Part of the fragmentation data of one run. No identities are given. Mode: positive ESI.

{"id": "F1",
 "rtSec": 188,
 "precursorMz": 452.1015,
 "masses": [167.0359, 175.0399, 187.0384, 203.0709, 204.0735, 245.0827, 273.0632, 274.0671, 288.0870, 289.0931, 369.1523, 450.1432],
 "heights": [5, 6, 12, 100, 12, 36, 39, 5, 62, 9, 7, 9]}

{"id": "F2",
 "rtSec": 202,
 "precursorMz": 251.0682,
 "masses": [85.0297, 85.0626, 91.0510, 95.0484, 121.0289, 123.1217, 129.0452, 133.0294, 137.0587, 143.0646, 148.0431, 159.0432, 160.1266, 166.0510, 175.1112, 177.0587, 179.0293, 179.0687, 182.1246, 184.0514, 188.0668, 205.1250, 215.0350, 215.1298, 217.1590, 221.0627, 229.0799, 232.1007, 233.0753, 233.1454, 235.2115, 249.1177, 251.0670],
 "heights": [6, 20, 8, 11, 15, 6, 10, 17, 6, 8, 5, 8, 7, 69, 3, 8, 6, 7, 8, 11, 11, 5, 6, 4, 5, 11, 10, 7, 8, 10, 7, 6, 100]}

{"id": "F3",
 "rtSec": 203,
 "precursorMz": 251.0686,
 "masses": [81.0335, 85.0295, 95.0486, 105.0058, 105.0306, 121.0296, 121.0694, 124.0047, 129.0668, 133.0251, 138.0542, 148.0406, 157.1032, 158.0905, 162.0975, 166.0511, 167.0473, 173.1333, 178.0418, 182.0641, 187.0372, 189.0414, 194.1550, 195.0663, 201.1280, 216.1411, 233.1783, 251.0663],
 "heights": [16, 7, 11, 11, 32, 54, 21, 12, 11, 8, 12, 14, 16, 13, 11, 100, 12, 12, 12, 8, 9, 10, 11, 9, 7, 5, 14, 35]}

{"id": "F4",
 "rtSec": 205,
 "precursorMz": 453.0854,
 "masses": [175.0388, 187.0386, 203.0706, 204.0739, 245.0818, 246.0846],
 "heights": [13, 10, 100, 13, 39, 4]}

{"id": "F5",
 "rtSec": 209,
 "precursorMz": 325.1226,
 "masses": [134.0606, 160.0761, 165.0700, 183.0801, 186.0323, 194.0766, 201.0530, 202.0556, 205.0638, 211.0741, 213.0532, 219.1662, 221.0572, 222.0678, 225.0912, 233.0590, 239.0702, 241.0488, 250.0605, 253.0848, 255.0655, 259.1043, 265.0848, 266.0878, 271.0940, 278.0574, 279.1037, 282.0852, 285.1117, 292.0705, 293.0810, 294.0861, 297.1096, 307.0986, 323.1522, 325.1251],
 "heights": [22, 3, 3, 2, 3, 2, 4, 2, 6, 2, 4, 2, 5, 2, 2, 4, 6, 6, 5, 4, 5, 2, 16, 3, 11, 2, 2, 3, 5, 3, 7, 3, 7, 5, 4, 100]}

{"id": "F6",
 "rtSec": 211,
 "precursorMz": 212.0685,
 "masses": [84.9612, 105.0701, 109.0603, 114.0927, 121.0636, 123.0453, 125.9872, 135.0747, 137.0680, 159.0333, 165.0644, 169.0638, 169.0884, 171.0742, 172.0521, 181.0673, 183.0786, 185.0485, 189.0601, 193.0863, 194.0551, 195.0823, 199.0350, 212.0679],
 "heights": [7, 6, 9, 8, 6, 5, 12, 7, 8, 6, 8, 7, 9, 8, 8, 17, 7, 9, 8, 10, 14, 16, 6, 100]}

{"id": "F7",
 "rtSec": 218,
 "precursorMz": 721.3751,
 "masses": [119.0915, 127.0365, 135.0453, 138.0542, 145.0484, 159.0264, 159.1158, 163.1116, 175.0382, 177.0531, 201.0072, 203.0728, 205.0727, 207.0662, 208.0708, 211.1529, 213.1280, 218.0803, 219.0983, 235.1468, 243.1160, 245.0417, 245.0813, 249.1349, 289.1002, 353.2095, 388.0491, 393.3102, 583.2551, 677.3633, 701.3542, 702.3625, 703.3737, 718.3493, 719.3591, 721.3802],
 "heights": [5, 7, 4, 3, 4, 4, 6, 4, 7, 10, 4, 3, 4, 23, 5, 4, 4, 4, 6, 4, 3, 4, 5, 3, 6, 3, 7, 4, 3, 4, 11, 4, 7, 10, 57, 100]}

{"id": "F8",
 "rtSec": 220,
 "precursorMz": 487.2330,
 "masses": [131.0903, 145.0648, 145.1004, 147.1162, 155.0836, 173.0940, 185.0945, 203.1052, 205.0927, 209.1295, 211.1112, 219.1740, 229.0880, 243.1100, 255.1381, 258.0782, 259.0995, 260.0966, 277.1569, 309.1803, 335.2010, 337.1851, 355.1884, 359.2052, 381.2005, 399.2126, 405.2059, 423.2106, 424.2240, 427.2099, 433.2048, 451.2149, 452.2130, 469.2246, 470.2363, 487.2280],
 "heights": [15, 13, 13, 27, 14, 13, 12, 17, 12, 16, 13, 23, 21, 15, 16, 14, 77, 22, 15, 18, 12, 19, 16, 13, 26, 17, 29, 41, 14, 16, 17, 51, 16, 77, 22, 100]}

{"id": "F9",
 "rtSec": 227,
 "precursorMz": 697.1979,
 "masses": [109.0286, 127.0403, 145.0489, 147.0815, 161.1331, 177.0539, 207.0667, 318.0362, 333.0618, 343.0470, 361.0559, 376.0896, 389.1238, 391.1024, 392.1066, 393.1100, 479.2766, 497.2829, 515.3067, 609.3350, 651.3587, 652.3672, 653.3620, 695.3466],
 "heights": [4, 5, 6, 4, 5, 8, 6, 9, 17, 8, 25, 6, 6, 100, 28, 7, 7, 5, 5, 5, 13, 4, 5, 29]}

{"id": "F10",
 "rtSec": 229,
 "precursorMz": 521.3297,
 "masses": [177.0579, 203.0682, 220.0979, 228.0975, 231.0535, 237.1793, 243.1336, 245.0809, 259.0940, 267.0650, 268.0648, 274.0714, 275.0738, 277.1818, 279.1646, 340.1186, 408.1652, 519.2030, 519.2952, 521.3296],
 "heights": [1, 1, 1, 1, 2, 1, 1, 3, 1, 7, 1, 11, 2, 2, 1, 1, 1, 1, 1, 100]}

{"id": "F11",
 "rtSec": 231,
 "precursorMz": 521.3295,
 "masses": [134.0605, 145.0470, 175.0400, 201.1277, 203.0670, 207.0690, 243.1010, 244.1097, 245.0794, 246.0827, 255.1383, 258.0929, 259.0960, 267.0631, 268.0637, 274.0722, 275.0787, 275.1997, 276.1067, 277.1281, 277.1808, 481.2501, 519.3157, 521.3299],
 "heights": [1, 1, 1, 1, 1, 1, 2, 1, 3, 1, 1, 1, 1, 11, 1, 5, 1, 1, 1, 1, 2, 1, 1, 100]}

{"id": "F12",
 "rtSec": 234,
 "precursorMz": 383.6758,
 "masses": [85.0284, 181.0826, 182.0914, 190.0150, 198.0407, 209.0944, 215.0740, 225.0715, 229.0476, 230.1042, 236.0981, 260.1393, 272.0816, 278.1131, 292.0956, 298.1351, 302.1490, 304.1334, 306.1533, 313.1383, 318.1577, 326.1572, 354.6701, 355.1700, 360.6787, 361.1685, 362.1720, 365.6582, 368.6710, 369.1774, 369.6807, 370.1791, 374.6710, 375.1741, 375.6768, 383.6762],
 "heights": [1, 1, 1, 1, 1, 2, 1, 1, 1, 1, 1, 1, 1, 2, 1, 2, 1, 1, 1, 4, 1, 1, 1, 1, 3, 3, 2, 1, 4, 3, 3, 2, 10, 3, 2, 100]}

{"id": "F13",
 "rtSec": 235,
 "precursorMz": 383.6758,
 "masses": [107.0484, 137.0789, 143.0875, 146.0580, 175.0443, 181.0816, 187.0374, 219.0061, 245.0558, 256.1032, 257.0757, 264.1348, 271.0945, 294.1230, 295.0912, 304.1309, 312.1360, 313.1390, 314.1451, 321.1533, 326.1602, 339.1351, 343.1454, 345.6780, 346.1479, 354.6566, 355.1463, 361.1925, 368.6740, 369.1690, 369.2443, 369.6782, 374.6696, 375.1693, 380.1895, 383.6768],
 "heights": [3, 3, 2, 2, 2, 2, 2, 2, 2, 2, 2, 2, 3, 2, 2, 3, 3, 6, 2, 3, 3, 2, 2, 2, 2, 2, 2, 2, 3, 4, 2, 3, 17, 10, 2, 100]}

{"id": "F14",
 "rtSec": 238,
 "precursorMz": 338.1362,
 "masses": [81.0711, 85.1011, 100.0390, 105.0702, 131.0704, 132.0444, 133.0615, 147.1084, 152.1175, 159.1207, 179.0629, 179.1430, 181.0892, 182.0954, 189.0542, 193.0493, 195.0777, 195.1182, 209.0273, 210.0933, 221.0913, 229.0857, 244.0838, 250.0814, 253.1352, 263.0689, 273.0568, 274.0747, 288.1941, 294.0635, 297.0885, 321.1130, 322.1503, 334.9034, 336.1968, 338.1365],
 "heights": [9, 6, 6, 5, 6, 4, 5, 5, 5, 5, 4, 4, 8, 5, 8, 4, 5, 4, 5, 5, 7, 7, 6, 4, 5, 5, 9, 5, 4, 6, 6, 10, 6, 4, 7, 100]}

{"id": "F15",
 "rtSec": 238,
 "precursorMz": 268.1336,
 "masses": [127.0390, 145.0983, 156.0878, 157.0984, 161.1342, 165.0700, 169.0916, 171.0817, 180.0846, 182.0985, 183.1234, 184.0739, 184.1098, 186.0842, 187.0921, 188.9253, 189.0887, 192.0953, 195.1033, 196.1109, 197.1155, 210.0836, 211.0968, 212.1460, 216.0789, 222.1085, 224.1044, 225.1147, 226.1177, 227.1268, 238.1628, 240.1402, 249.0979, 252.0948, 256.8336, 268.1322],
 "heights": [27, 33, 19, 30, 23, 22, 23, 25, 18, 49, 39, 54, 24, 17, 26, 28, 21, 19, 17, 56, 38, 28, 19, 22, 23, 21, 56, 34, 52, 24, 19, 26, 21, 26, 25, 100]}

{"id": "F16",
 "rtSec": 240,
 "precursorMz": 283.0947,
 "masses": [168.0802, 180.0802, 181.0894, 182.0959, 183.1021, 196.1121, 197.1159, 198.1253, 210.1276, 224.1049, 226.1209, 266.1558, 283.0943],
 "heights": [5, 14, 28, 7, 6, 100, 19, 4, 6, 6, 7, 11, 63]}

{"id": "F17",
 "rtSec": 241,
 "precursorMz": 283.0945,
 "masses": [180.0802, 181.0884, 183.1040, 196.1124, 197.1167, 226.1258, 266.1537, 283.0955],
 "heights": [5, 15, 4, 100, 10, 6, 13, 53]}

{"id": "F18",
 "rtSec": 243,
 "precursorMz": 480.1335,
 "masses": [81.0688, 121.1002, 133.1027, 145.0951, 147.0843, 149.1334, 158.9944, 161.1318, 163.0746, 165.0954, 171.0782, 172.0802, 173.0943, 176.0742, 181.1017, 185.0992, 196.1115, 199.7767, 201.0918, 202.0922, 203.0714, 244.1343, 249.0735, 250.0773, 251.0704, 272.1296, 284.1676, 299.9857, 311.1261, 354.1204, 380.2166, 414.6953, 426.7131, 436.1551, 446.1978, 480.1396],
 "heights": [7, 10, 6, 6, 6, 8, 9, 7, 8, 6, 6, 7, 8, 6, 7, 11, 7, 6, 6, 6, 7, 11, 64, 14, 44, 100, 8, 6, 7, 7, 7, 6, 6, 6, 8, 10]}

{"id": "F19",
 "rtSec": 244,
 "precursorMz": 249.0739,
 "masses": [83.0851, 97.0269, 109.0308, 109.0992, 123.1178, 127.0328, 151.0733, 156.9925, 181.0768, 183.0980, 189.0900, 195.0680, 204.0729, 220.1309, 227.0436, 230.0782, 231.0548, 234.0479, 249.0756],
 "heights": [9, 4, 6, 7, 5, 9, 7, 6, 5, 5, 8, 4, 7, 12, 6, 5, 4, 6, 100]}

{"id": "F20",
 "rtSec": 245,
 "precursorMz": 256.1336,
 "masses": [84.9582, 146.0385, 172.0724, 174.0304, 176.0664, 177.0528, 189.0559, 197.0624, 199.0666, 200.0699, 201.0550, 202.0911, 205.0500, 209.0904, 212.0561, 213.0512, 215.0701, 216.0236, 217.0484, 224.1051, 225.1098, 225.9180, 226.0874, 227.0707, 229.0506, 237.0869, 241.0818, 241.1082, 243.0682, 244.0759, 256.1351],
 "heights": [5, 5, 8, 6, 5, 8, 10, 9, 5, 6, 27, 6, 11, 5, 4, 16, 4, 4, 9, 18, 5, 4, 47, 34, 100, 4, 10, 6, 11, 14, 77]}

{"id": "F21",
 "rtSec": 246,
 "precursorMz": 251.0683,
 "masses": [86.0213, 142.0826, 149.0961, 160.0365, 165.0515, 181.0629, 181.1067, 182.0966, 189.0042, 191.1762, 196.0975, 199.1516, 206.0952, 233.0658, 233.0871, 245.0681, 249.1173, 251.0694],
 "heights": [8, 6, 9, 10, 8, 6, 7, 7, 8, 4, 8, 8, 6, 5, 9, 12, 6, 100]}

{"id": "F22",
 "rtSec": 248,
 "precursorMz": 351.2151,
 "masses": [97.0662, 99.0447, 109.1034, 115.0207, 117.0649, 119.0890, 146.0261, 147.0425, 147.0994, 158.9776, 166.1041, 171.0884, 189.0598, 195.1150, 201.0615, 202.0791, 205.0550, 231.1420, 236.1671, 241.1287, 246.1371, 253.0905, 267.1471, 281.1289, 282.1230, 289.0338, 292.2202, 308.1258, 310.0819, 313.6648, 331.0495, 333.2178, 349.0500, 349.1434, 349.1933, 351.2137],
 "heights": [2, 2, 3, 1, 2, 2, 2, 2, 2, 2, 2, 1, 2, 2, 2, 2, 1, 2, 2, 2, 2, 2, 2, 2, 1, 2, 2, 2, 2, 2, 2, 2, 1, 17, 5, 100]}

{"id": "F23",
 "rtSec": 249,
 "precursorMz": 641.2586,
 "masses": [119.0866, 128.0638, 133.0980, 147.1145, 149.0951, 151.0718, 173.1302, 175.0760, 199.1523, 203.0665, 213.1644, 215.1046, 253.1232, 266.0912, 273.0637, 274.0738, 275.1720, 286.1351, 288.0904, 351.2147, 352.0875, 352.2153, 354.1056, 377.2684, 379.2508, 381.0977, 382.0959, 411.0959, 417.2252, 465.2959, 475.2308, 483.3192, 535.2476, 581.2479, 639.2548, 639.3318],
 "heights": [12, 7, 15, 6, 8, 10, 9, 7, 8, 6, 6, 11, 6, 6, 16, 28, 6, 7, 17, 18, 9, 9, 7, 10, 13, 100, 24, 7, 7, 11, 10, 8, 9, 12, 11, 14]}

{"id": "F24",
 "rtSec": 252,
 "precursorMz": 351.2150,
 "masses": [82.0731, 110.0360, 122.0521, 123.0813, 125.0941, 140.0299, 156.1401, 164.0955, 167.0575, 170.1025, 175.0179, 185.1162, 195.0105, 195.0284, 195.1271, 207.0654, 222.1318, 236.1307, 238.1795, 239.1472, 244.0420, 253.0057, 263.1481, 267.1672, 275.1724, 292.2222, 294.2439, 305.1014, 306.1317, 308.0821, 310.0602, 316.0658, 317.2476, 349.1433, 349.1962, 351.2136],
 "heights": [3, 4, 3, 3, 3, 3, 3, 3, 3, 3, 3, 3, 2, 3, 3, 3, 4, 4, 3, 3, 4, 3, 3, 3, 3, 3, 7, 3, 4, 4, 5, 3, 3, 30, 11, 100]}

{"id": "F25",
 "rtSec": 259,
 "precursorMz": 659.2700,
 "masses": [85.0641, 95.0484, 117.0727, 119.0854, 127.0777, 133.0641, 133.1010, 159.0456, 161.0616, 171.1179, 183.0814, 185.1311, 187.0725, 203.0715, 207.0644, 209.0938, 213.1336, 225.0867, 237.1326, 251.1425, 299.0773, 321.1882, 328.1559, 349.1843, 350.1837, 373.1836, 391.1827, 393.2070, 413.1949, 535.2416, 553.2434, 555.2671, 581.2395, 599.2466, 657.3455, 659.2630],
 "heights": [23, 25, 26, 28, 27, 31, 26, 29, 42, 36, 36, 29, 30, 52, 32, 29, 23, 36, 26, 27, 28, 23, 32, 26, 26, 28, 23, 53, 30, 38, 26, 36, 38, 37, 26, 100]}

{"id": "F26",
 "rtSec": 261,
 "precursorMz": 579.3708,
 "masses": [105.0208, 121.1007, 145.0282, 147.0431, 149.0209, 161.1291, 175.0359, 181.0884, 191.0724, 193.1576, 194.0435, 202.1681, 207.0645, 215.1056, 229.0911, 234.0778, 250.1264, 275.1638, 276.1067, 277.1774, 281.0784, 299.1484, 302.0777, 309.0634, 316.1528, 317.1637, 324.0843, 324.1544, 325.0835, 325.1646, 342.0970, 349.1400, 351.1497, 386.1311, 433.1234, 579.3705],
 "heights": [1, 1, 1, 1, 1, 1, 1, 1, 1, 1, 2, 1, 1, 1, 1, 3, 1, 1, 1, 5, 3, 1, 1, 2, 1, 1, 14, 2, 4, 1, 1, 3, 1, 1, 1, 100]}

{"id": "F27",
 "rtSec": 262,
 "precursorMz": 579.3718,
 "masses": [75.0554, 93.0697, 109.1006, 157.1039, 163.0732, 181.0883, 197.0831, 199.1480, 201.0905, 215.0765, 219.0771, 254.1204, 257.0882, 259.0919, 273.0709, 277.1793, 278.1850, 281.0724, 296.1259, 297.1254, 298.1307, 299.0874, 309.0607, 309.1122, 319.0618, 324.0861, 324.1575, 325.0924, 325.1644, 333.1639, 349.1441, 481.7482, 559.3961, 577.2628, 577.3465, 579.3711],
 "heights": [1, 1, 1, 1, 1, 1, 1, 1, 1, 1, 1, 1, 1, 1, 1, 8, 1, 1, 1, 1, 1, 1, 2, 1, 1, 16, 3, 3, 1, 1, 2, 1, 1, 1, 1, 100]}

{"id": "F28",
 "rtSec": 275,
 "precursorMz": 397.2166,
 "masses": [145.0637, 155.0849, 156.0898, 158.0725, 159.0723, 171.0798, 173.0967, 195.0806, 197.0957, 199.1096, 203.0818, 211.1079, 219.0804, 221.0933, 223.1121, 237.1259, 238.1291, 247.1143, 265.1641, 289.1568, 303.1386, 304.1390, 395.2435, 397.2203],
 "heights": [10, 18, 5, 7, 5, 6, 22, 5, 11, 7, 4, 5, 5, 5, 6, 4, 5, 4, 13, 6, 100, 20, 5, 8]}

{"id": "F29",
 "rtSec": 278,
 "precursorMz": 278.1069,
 "masses": [113.0600, 121.0280, 166.0500, 167.0540, 278.1097],
 "heights": [27, 23, 100, 11, 16]}

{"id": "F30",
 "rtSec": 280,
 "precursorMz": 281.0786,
 "masses": [93.0668, 95.0846, 113.0572, 115.0736, 131.0505, 131.0896, 157.0599, 165.0751, 166.0515, 167.1405, 175.0346, 175.1517, 176.0886, 180.0825, 196.0586, 199.1000, 203.1780, 207.1401, 208.0764, 209.0506, 210.0589, 211.0672, 211.1120, 220.1325, 223.0098, 225.0479, 247.1406, 249.1288, 258.0811, 264.1341, 265.0973, 269.0494, 272.0722, 275.0476, 279.1916, 281.0758],
 "heights": [9, 10, 15, 21, 12, 11, 9, 11, 9, 12, 8, 15, 11, 9, 14, 10, 8, 9, 12, 11, 12, 11, 10, 23, 11, 18, 10, 8, 12, 22, 12, 10, 15, 12, 10, 100]}

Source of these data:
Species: Citrus sinensis
Acquired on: maXis 4G
Preparation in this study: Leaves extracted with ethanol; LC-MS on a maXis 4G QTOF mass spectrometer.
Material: leaf
Method: maXis 4G LC-MS
Extract: ethanol
Study: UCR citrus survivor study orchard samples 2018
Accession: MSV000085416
